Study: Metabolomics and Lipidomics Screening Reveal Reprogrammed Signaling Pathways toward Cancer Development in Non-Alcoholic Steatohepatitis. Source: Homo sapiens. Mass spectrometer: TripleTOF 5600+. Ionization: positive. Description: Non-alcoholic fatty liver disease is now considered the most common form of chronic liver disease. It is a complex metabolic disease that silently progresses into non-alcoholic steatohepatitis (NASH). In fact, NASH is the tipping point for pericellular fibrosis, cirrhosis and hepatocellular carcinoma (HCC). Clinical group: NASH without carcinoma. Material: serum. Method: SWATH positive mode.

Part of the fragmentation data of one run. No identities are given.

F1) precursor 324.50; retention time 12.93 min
(320.2950,100)
(269.1918,67)
(317.1186,37)
(318.2780,36)
(315.2060,33)
(112.8968,32)
(301.2177,28)
(219.0607,28)
(300.2122,24)
(297.1753,24)
(321.2933,23)
(197.9290,22)
(265.0737,22)
(255.2116,21)
(95.0880,21)
(133.0895,21)
(114.8938,20)
(185.1377,20)
(322.2175,20)
(305.2439,19)
(169.1066,19)
(91.0523,17)

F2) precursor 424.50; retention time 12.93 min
(355.2642,100)
(373.2704,93)
(409.1985,49)
(412.2814,37)
(353.2443,34)
(374.2762,34)
(335.2384,29)
(337.2524,24)
(410.2641,23)
(356.2702,22)
(411.2719,20)
(391.2806,20)
(407.1795,19)
(410.1947,18)
(354.2431,18)
(221.0871,16)
(411.2078,16)
(317.2284,15)
(411.1062,14)
(403.2561,14)
(112.8950,14)
(185.1210,14)

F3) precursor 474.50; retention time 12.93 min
(468.2700,100)
(464.2803,96)
(445.1160,89)
(431.2785,84)
(446.2873,76)
(428.2817,65)
(466.3152,55)
(412.2845,46)
(341.0208,46)
(447.2878,40)
(429.0899,38)
(430.0927,38)
(430.2930,36)
(448.2998,33)
(429.2809,32)
(369.1203,32)
(462.2531,31)
(459.2354,28)
(255.2095,26)
(447.1154,25)
(413.2937,24)
(221.0839,24)

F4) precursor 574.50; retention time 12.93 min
(552.2794,100)
(560.2457,40)
(569.2829,24)
(565.2766,24)
(554.2803,23)
(558.2347,22)
(566.3183,16)
(553.2836,15)
(522.2144,15)
(297.0992,14)
(559.2947,14)
(299.1377,12)
(391.2944,12)
(571.1801,11)
(562.2734,11)
(562.2319,10)
(561.2756,10)
(557.2196,10)
(493.2639,10)
(551.2722,10)
(568.2688,10)
(336.6939,10)

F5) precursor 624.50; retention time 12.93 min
(610.1835,100)
(355.0704,86)
(611.1902,60)
(612.1830,48)
(356.0714,36)
(613.1898,29)
(281.0564,18)
(267.0052,18)
(221.0838,17)
(612.3331,14)
(620.3688,13)
(613.3357,12)
(357.0688,12)
(358.0700,11)
(576.2138,10)
(614.1850,9)
(601.4371,9)
(282.0603,8)
(415.0461,8)
(610.3426,7)
(605.2770,7)
(223.0706,7)

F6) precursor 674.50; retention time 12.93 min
(429.0935,100)
(657.2500,79)
(341.0182,73)
(355.0757,65)
(661.3378,54)
(670.3568,49)
(663.4192,49)
(662.3721,49)
(669.1797,47)
(657.3359,47)
(664.4017,44)
(664.2087,39)
(660.3891,39)
(221.0795,36)
(431.0836,36)
(671.3248,35)
(654.4147,34)
(430.0747,34)
(274.0827,32)
(668.3826,30)
(651.4012,30)
(649.2546,29)

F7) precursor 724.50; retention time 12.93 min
(703.5870,100)
(701.3818,73)
(711.3878,69)
(184.0730,66)
(704.5906,52)
(704.3835,52)
(682.4303,49)
(718.3502,43)
(717.3913,43)
(706.5029,43)
(713.3931,38)
(721.1977,38)
(706.3928,38)
(715.3855,36)
(702.4075,35)
(705.4451,33)
(703.3638,31)
(710.4842,28)
(706.1151,28)
(576.2172,26)
(720.3749,24)
(698.3498,24)

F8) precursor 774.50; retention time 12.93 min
(764.9726,100)
(758.2331,87)
(760.2416,78)
(761.3463,63)
(757.3226,50)
(759.2079,49)
(771.4120,47)
(768.9676,47)
(764.3687,40)
(762.2152,38)
(761.5100,36)
(765.4835,33)
(766.2852,33)
(758.5456,32)
(754.3951,32)
(659.3278,30)
(769.4376,29)
(761.4564,29)
(680.4004,27)
(770.2722,25)
(371.1615,25)
(726.3456,25)

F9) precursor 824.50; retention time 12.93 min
(373.2807,100)
(817.5820,81)
(809.3906,66)
(812.4198,64)
(803.4709,61)
(431.2768,59)
(818.5844,55)
(800.4688,52)
(803.9728,50)
(810.4367,47)
(815.5080,47)
(806.9371,47)
(355.2632,44)
(86.0968,43)
(129.1034,43)
(805.5967,42)
(811.3198,42)
(805.2772,42)
(784.4387,42)
(763.4141,41)
(446.2387,39)
(120.0818,38)

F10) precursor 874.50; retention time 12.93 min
(855.5287,100)
(855.9642,93)
(852.6116,70)
(860.5695,66)
(855.7269,59)
(704.3449,53)
(464.2068,50)
(861.0467,50)
(860.9246,50)
(860.7941,50)
(120.0821,49)
(863.1342,48)
(860.4326,48)
(854.5784,47)
(871.5693,45)
(854.2938,45)
(866.4611,45)
(864.0412,45)

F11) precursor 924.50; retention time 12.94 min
(906.2692,100)
(797.3779,77)
(914.5243,70)
(895.5473,69)
(918.4802,68)
(814.4813,68)
(915.1330,64)
(908.7316,61)
(913.0294,61)
(916.4423,60)
(922.2991,60)
(907.2523,59)
(912.0652,54)
(911.7747,53)
(909.0111,53)
(701.4124,52)
(908.8355,51)
(916.5131,49)
(917.4416,49)
(913.6472,49)
(909.3864,49)
(906.6517,49)

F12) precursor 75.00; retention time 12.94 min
(59.0483,100)
(70.0664,13)
(69.0424,11)
(61.0405,10)
(53.0016,8)
(56.9573,8)
(60.0795,7)
(51.0221,5)
(60.0479,3)
(65.0385,3)
(72.0790,2)
(68.0486,2)
(55.0551,2)
(53.0390,2)

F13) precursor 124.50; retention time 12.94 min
(118.0852,100)
(58.0644,69)
(59.0485,32)
(121.0246,25)
(65.0393,22)
(114.0911,15)
(73.0626,14)
(79.0501,13)
(59.0718,11)
(91.0526,10)
(72.0795,10)
(122.0966,10)
(107.0822,8)
(51.0237,8)
(103.0546,7)
(101.0578,7)
(93.0514,7)
(117.0601,6)
(77.0382,6)
(55.0540,6)
(109.0137,6)
(115.0524,6)

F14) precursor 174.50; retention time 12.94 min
(149.0237,100)
(105.0352,73)
(135.1095,68)
(157.1069,67)
(170.1021,66)
(135.0421,59)
(130.0664,57)
(160.1118,55)
(171.1535,54)
(77.0392,53)
(163.0385,52)
(158.1519,51)
(153.0701,50)
(156.0791,47)
(73.0647,43)
(171.1096,41)
(163.0762,40)
(55.0532,40)
(131.0822,38)
(107.0836,37)
(133.0996,36)
(117.0675,36)

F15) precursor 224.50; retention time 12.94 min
(149.0226,100)
(205.1596,67)
(163.0739,62)
(208.1758,35)
(159.0660,34)
(105.0317,34)
(177.0541,30)
(219.1750,30)
(220.1830,28)
(140.9987,24)
(165.0567,23)
(95.0838,22)
(173.0804,21)
(145.1006,20)
(217.1056,19)
(93.0689,18)
(210.1784,18)
(207.1702,18)
(195.1280,18)
(211.1689,17)
(164.0783,16)
(59.0486,16)

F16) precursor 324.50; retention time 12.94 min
(320.2955,100)
(269.1900,64)
(315.2083,56)
(199.1685,49)
(197.9276,47)
(301.1963,43)
(219.0587,31)
(295.2100,31)
(302.2176,28)
(318.2892,28)
(112.8964,28)
(299.1997,27)
(268.1811,27)
(187.1157,26)
(169.1013,26)
(320.2183,25)
(309.2056,24)
(321.3000,24)
(317.1218,23)
(311.2398,23)
(289.2162,22)
(314.1766,21)

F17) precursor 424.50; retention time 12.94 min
(355.2650,100)
(373.2711,87)
(409.1939,65)
(353.2520,50)
(335.2348,48)
(412.2805,38)
(410.2718,38)
(413.2921,34)
(391.2879,30)
(337.2518,26)
(356.2656,23)
(410.1742,22)
(354.2498,22)
(411.2614,20)
(417.1263,20)
(411.1095,20)
(406.1900,19)
(414.2801,18)
(407.1925,17)
(185.1128,17)
(374.2772,17)
(405.2193,17)

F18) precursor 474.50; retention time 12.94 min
(464.2812,100)
(431.2765,93)
(468.2751,86)
(341.0164,53)
(465.2907,49)
(429.0881,42)
(446.2910,40)
(412.2837,39)
(459.2561,35)
(445.1201,35)
(462.2539,34)
(466.3247,33)
(337.2491,28)
(430.3006,28)
(255.2089,27)
(221.0844,23)
(342.0189,23)
(428.2776,21)
(448.2980,20)
(301.2178,20)
(430.0928,19)
(446.1172,18)

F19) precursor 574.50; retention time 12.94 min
(552.2764,100)
(568.2477,61)
(565.2845,52)
(553.2751,46)
(560.4476,45)
(566.2582,38)
(564.3591,38)
(562.3113,35)
(556.3562,34)
(557.2594,31)
(570.3240,31)
(559.1852,29)
(562.2526,27)
(556.2094,26)
(555.4512,26)
(555.2734,24)
(553.2253,24)
(560.2507,23)
(563.2571,23)
(552.2175,23)
(571.1953,22)
(567.2878,22)

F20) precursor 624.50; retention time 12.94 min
(610.1866,100)
(611.1876,57)
(355.0656,54)
(612.1828,45)
(356.0735,23)
(221.0841,20)
(281.0497,12)
(614.1785,11)
(266.9966,11)
(620.3864,9)
(357.0703,9)
(612.4310,9)
(283.0431,9)
(369.1051,9)
(601.2730,8)
(576.2151,8)
(613.3342,8)
(295.1017,7)
(609.2651,7)
(615.3596,7)
(601.3228,7)
(610.3568,7)

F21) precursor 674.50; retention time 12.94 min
(429.0940,100)
(657.2417,94)
(662.4552,83)
(657.3593,76)
(430.0865,69)
(355.0658,68)
(341.0190,61)
(672.3550,54)
(652.3272,44)
(671.3395,40)
(651.2466,40)
(670.3885,31)
(669.3988,31)
(291.0676,31)
(665.2465,31)
(651.2971,31)
(655.3441,29)
(431.0832,27)
(661.2999,27)
(668.2720,27)
(661.3493,27)
(656.3850,27)

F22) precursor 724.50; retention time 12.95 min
(703.5803,100)
(701.3710,65)
(710.3882,60)
(704.3903,60)
(718.3675,50)
(706.1338,50)
(705.3159,50)
(700.4151,49)
(721.3987,45)
(720.2461,45)
(184.0716,41)
(719.2215,40)
(704.5840,40)
(702.3824,40)
(720.4064,38)
(709.3347,35)
(706.3740,35)
(708.1349,30)
(705.1241,30)
(713.3290,30)
(576.2111,29)
(722.4004,25)

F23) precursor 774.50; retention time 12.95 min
(758.2234,100)
(760.2614,55)
(752.3640,50)
(759.2234,43)
(684.3574,39)
(760.2025,37)
(761.4330,31)
(762.9175,31)
(754.4533,31)
(771.4564,30)
(768.3138,30)
(757.3798,29)
(761.2157,29)
(447.2565,29)
(767.8832,27)
(767.2790,27)
(766.4478,23)
(761.2996,23)
(617.0986,23)
(281.0502,23)
(130.0630,22)
(371.1579,21)

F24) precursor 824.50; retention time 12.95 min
(817.5675,100)
(810.6685,75)
(805.4316,74)
(793.3511,69)
(355.2608,53)
(120.0822,53)
(807.1816,49)
(808.5109,45)
(822.3990,41)
(811.0847,41)
(373.2731,40)
(660.3975,37)
(341.1605,37)
(812.3923,36)
(811.3881,36)
(809.4865,36)
(807.3454,36)
(803.6710,36)
(797.4298,36)
(129.1039,35)
(814.5276,34)
(804.7804,34)

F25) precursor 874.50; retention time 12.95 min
(870.4176,100)
(861.7587,84)
(859.4569,82)
(159.0935,75)
(862.4677,75)
(856.5565,75)
(860.5396,75)
(861.0803,75)
(867.6046,69)
(120.0818,64)
(859.8952,62)
(861.8613,56)
(871.0814,56)
(863.5121,56)
(854.6708,56)
(861.4064,53)
(858.6465,53)
(845.3915,52)

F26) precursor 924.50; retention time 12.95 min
(701.4169,100)
(887.4881,57)
(917.2587,56)
(911.4490,55)
(660.3818,47)
(910.5940,46)
(590.2029,44)
(915.4637,44)
(917.6752,44)
(906.2657,43)
(922.4594,41)
(657.2347,39)
(910.8975,39)
(205.0812,39)
(903.4974,38)
(231.0955,37)
(475.2065,36)

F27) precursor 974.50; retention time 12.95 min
(964.6033,100)
(967.4652,96)
(972.1157,85)
(968.3780,80)
(960.1488,74)
(952.4860,74)
(959.4916,68)
(657.2328,60)
(962.6923,59)
(204.0866,58)
(963.5149,55)
(971.1662,55)
(958.1544,55)
(970.7010,53)
(970.5130,53)

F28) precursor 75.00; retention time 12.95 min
(59.0473,100)
(61.0307,18)
(60.0507,14)
(53.0385,13)
(53.0019,13)
(69.0447,13)
(60.0802,6)
(73.0581,6)
(57.0319,4)
(55.0517,4)
(72.0813,3)
(70.0716,3)
(58.0377,3)
(51.0241,2)

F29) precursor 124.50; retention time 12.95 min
(118.0845,100)
(58.0639,42)
(59.0487,35)
(65.0371,20)
(121.0258,13)
(119.0875,11)
(59.0710,11)
(73.0641,10)
(77.0389,10)
(122.0961,9)
(72.0798,8)
(60.0486,7)
(91.0504,7)
(107.0627,7)
(121.0895,7)
(114.0888,6)
(108.0784,6)
(106.0612,6)
(67.0397,6)
(109.0065,6)
(51.0220,6)
(56.0496,5)

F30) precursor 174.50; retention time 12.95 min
(149.0222,100)
(143.0756,84)
(135.0427,70)
(133.0632,69)
(160.0954,61)
(67.0530,58)
(150.0257,54)
(165.0673,45)
(163.0771,45)
(135.1102,44)
(107.0478,41)
(77.0372,41)
(121.0788,39)
(120.0815,36)
(91.0537,36)
(162.1125,34)
(171.0993,32)
(119.0855,31)
(171.1497,29)
(145.0701,26)
(161.1006,25)
(131.0695,25)
